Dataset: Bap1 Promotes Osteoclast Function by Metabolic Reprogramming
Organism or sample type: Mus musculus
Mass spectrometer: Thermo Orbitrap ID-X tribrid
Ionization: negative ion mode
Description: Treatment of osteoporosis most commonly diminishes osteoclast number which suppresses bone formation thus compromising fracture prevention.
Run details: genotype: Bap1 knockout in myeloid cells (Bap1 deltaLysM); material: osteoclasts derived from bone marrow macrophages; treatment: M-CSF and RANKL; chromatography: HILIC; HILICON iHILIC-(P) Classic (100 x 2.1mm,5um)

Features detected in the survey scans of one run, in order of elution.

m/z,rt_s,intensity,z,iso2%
347.039,406,1.1e4,-,-
254.913,406,9.1e3,-,-
67.342,406,8.7e3,-,-
210.028,406,7.2e3,-,-
136.962,406,3.3e3,-,-
67.342,406,2.7e3,-,-
320.369,406,1.8e3,-,-
607.072,408,1.6e4,1,-
481.060,408,8.2e3,-,-
230.991,408,7.7e3,-,-
303.035,408,4.6e3,-,-
98.025,410,1.9e4,-,-
260.089,410,7.3e3,-,-
201.052,410,6.9e3,-,-
275.022,410,6.9e3,-,-
496.207,410,3.0e3,-,-
357.947,410,2.4e3,-,-
334.125,410,2.2e3,-,-
221.030,410,1.9e3,-,-
290.100,410,1.8e3,-,-
316.954,410,1.6e3,-,-
317.038,410,1.3e3,-,-
281.031,411,2.8e4,-,-
711.120,411,1.9e4,1,-
239.077,411,1.6e4,1,-
161.045,411,1.5e4,-,-
68.127,411,1.5e4,-,-
135.018,411,1.5e4,-,-
96.960,411,1.3e4,-,-
277.033,411,7.7e3,-,-
222.062,411,7.1e3,-,-
219.978,411,7.0e3,-,-
140.015,411,6.5e3,-,-
335.966,411,5.6e3,-,-
481.055,411,5.0e3,2,-
259.971,411,4.9e3,-,-
140.016,411,4.3e3,-,-
161.994,411,3.9e3,-,-
219.062,411,3.6e3,-,-
747.271,411,3.4e3,-,-
320.075,411,3.3e3,-,-
379.008,411,3.2e3,-,-
320.067,411,2.9e3,-,-
225.062,411,2.5e3,-,-
133.020,411,2.3e3,-,-
516.455,411,2.2e3,-,-
68.127,411,2.1e3,-,-
306.066,413,1.9e4,2,-
68.128,413,1.7e4,-,-
68.127,413,1.6e4,-,-
290.088,413,1.5e4,-,-
168.981,413,1.3e4,-,-
133.018,413,1.2e4,-,-
711.111,413,1.1e4,1,-
229.012,413,1.1e4,-,-
321.063,413,8.7e3,-,-
68.239,413,4.6e3,-,-
231.028,413,3.1e3,-,-
133.019,413,2.9e3,-,-
254.034,413,2.8e3,-,-
68.239,413,2.3e3,-,-
342.061,413,2.2e3,-,-
72.993,413,1.7e3,-,-
152.986,415,1.5e4,-,-
754.163,415,5.5e3,-,-
228.063,415,4.5e3,-,-
71.014,415,4.3e3,-,-
635.124,415,3.8e3,-,-
68.128,415,3.6e3,-,-
426.162,415,3.6e3,-,-
246.073,415,3.4e3,-,-
303.013,415,2.8e3,-,-
122.036,415,1.8e3,-,-
141.009,415,1.8e3,-,-
324.529,417,2.8e4,-,-
123.902,417,2.4e4,-,-
463.064,417,1.3e4,1,-
100.986,417,1.0e4,-,-
325.031,417,4.5e3,-,-
217.989,417,3.2e3,-,-
223.994,417,2.8e3,-,-
323.041,417,2.2e3,-,-
133.052,417,1.7e3,-,-
173.009,417,1.3e3,-,-
124.007,419,3.5e4,-,-
420.022,419,1.6e4,1,-
121.041,419,1.5e4,-,-
93.001,419,1.2e4,-,-
326.066,419,9.8e3,-,-
97.041,419,5.3e3,-,-
650.060,419,3.6e3,-,-
308.099,419,3.5e3,-,-
325.078,419,3.2e3,-,-
344.026,419,3.0e3,-,-
390.098,419,2.8e3,-,-
307.080,419,2.8e3,-,-
160.518,419,2.4e3,-,-
130.062,419,2.0e3,-,-
203.067,419,2.0e3,-,-
314.965,419,1.9e3,-,-
